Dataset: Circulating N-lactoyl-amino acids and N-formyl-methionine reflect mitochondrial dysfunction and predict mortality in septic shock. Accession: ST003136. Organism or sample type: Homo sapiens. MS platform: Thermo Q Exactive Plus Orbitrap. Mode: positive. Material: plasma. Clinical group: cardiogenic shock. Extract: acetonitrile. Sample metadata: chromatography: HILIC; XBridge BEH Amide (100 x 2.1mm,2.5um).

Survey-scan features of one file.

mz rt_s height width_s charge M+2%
139.074 84 6.0e6 6 - -
88.076 86 1.9e6 5 - -
384.082 87 1.7e7 3 1 4
107.070 87 5.8e6 3 - -
180.159 87 5.1e6 5 - -
235.181 87 4.3e6 3 1 -
164.136 87 3.7e6 5 - -
646.031 87 3.3e6 5 1 -
470.114 87 3.2e6 3 - -
144.982 87 2.9e6 6 - -
297.242 87 2.9e6 3 - -
279.232 87 2.3e6 5 - -
295.227 87 2.2e6 3 - -
277.216 87 1.5e6 5 - -
149.023 87 1.4e6 5 - -
898.784 87 1.2e6 3 - -
281.248 87 1.2e6 3 - -
146.980 87 1.2e6 6 - -
319.073 88 3.9e6 5 1 34
585.270 88 2.4e6 5 - -
581.239 88 1.8e6 5 1 -
81.070 88 1.4e6 5 1 -
90.064 88 1.3e6 3 - -
834.600 89 2.1e7 6 1 -
832.585 89 6.5e6 5 1 -
794.605 89 5.6e6 6 1 -
766.574 89 4.2e6 6 1 -
792.589 89 2.8e6 6 1 -
820.620 89 1.4e6 6 1 -
818.605 89 1.2e6 5 1 -
804.553 89 1.2e6 6 1 -
820.584 89 1.2e6 6 1 -
782.570 90 1.6e8 7 1 -
806.569 90 7.9e7 7 1 -
810.600 90 6.3e7 7 1 18
808.583 90 4.5e7 7 1 -
86.950 90 9.3e6 6 - -
89.617 90 4.4e6 5 - -
87.062 90 4.3e6 6 - -
768.589 90 4.0e6 7 1 26
796.584 90 2.5e6 7 1 30
89.728 90 2.0e6 5 - -
90.176 90 1.4e6 7 - -
87.398 90 1.3e6 5 - -
780.553 91 7.1e6 7 1 -
84.283 91 4.3e6 7 - -
84.619 91 2.3e6 5 - -
786.600 92 6.1e7 9 1 30
756.554 92 1.5e7 6 1 -
772.585 92 3.6e6 8 1 -
764.522 92 2.1e6 7 1 -
87.174 92 2.1e6 7 - -
744.589 92 1.3e6 9 1 -
766.536 92 1.2e6 8 1 -
758.570 94 3.1e8 7 1 -
760.585 94 2.2e8 8 1 11
84.284 94 1.8e7 5 - -
84.508 94 1.3e7 6 - -
732.554 94 1.2e7 7 1 25
84.395 94 8.1e6 7 - -
84.619 94 5.2e6 6 - -
768.553 94 2.6e6 8 1 28
184.073 94 2.4e6 15 1 -
746.569 94 2.4e6 8 1 12
744.553 94 2.4e6 8 1 -
730.538 94 2.1e6 6 1 -
774.599 94 2.0e6 9 1 13
740.522 94 1.7e6 6 1 -
87.510 94 1.3e6 7 - -
195.088 96 2.8e6 6 - -
716.522 96 1.7e6 7 1 -
114.091 96 1.3e6 5 - -
718.537 96 1.2e6 7 1 28
358.201 97 9.7e7 5 1 3
570.306 97 2.2e7 5 1 -
207.149 97 1.7e7 5 1 -
403.361 97 1.6e7 3 1 3
703.574 97 1.6e7 6 1 11
701.559 97 1.1e7 5 1 -
472.218 97 1.1e7 5 1 5
675.543 97 5.2e6 5 1 11
729.590 97 4.9e6 5 1 28
400.342 97 3.4e6 3 1 -
811.664 97 1.8e6 6 1 -
398.326 97 1.7e6 3 1 -
689.559 97 1.6e6 3 1 -
774.563 97 1.5e6 5 1 -
785.649 97 1.2e6 8 1 -
396.311 97 1.2e6 5 1 -
149.023 97 1.2e6 6 - -
381.367 98 1.6e7 6 1 2
372.311 98 1.7e6 5 - -
370.295 99 4.4e6 6 1 -
570.355 99 1.8e6 6 1 -
524.371 101 4.1e7 6 1 5
568.339 101 8.1e6 5 1 -
546.356 101 4.7e6 6 1 -
583.255 101 3.2e6 6 1 -
299.139 101 3.0e6 6 1 -
522.355 102 1.0e8 5 1 -
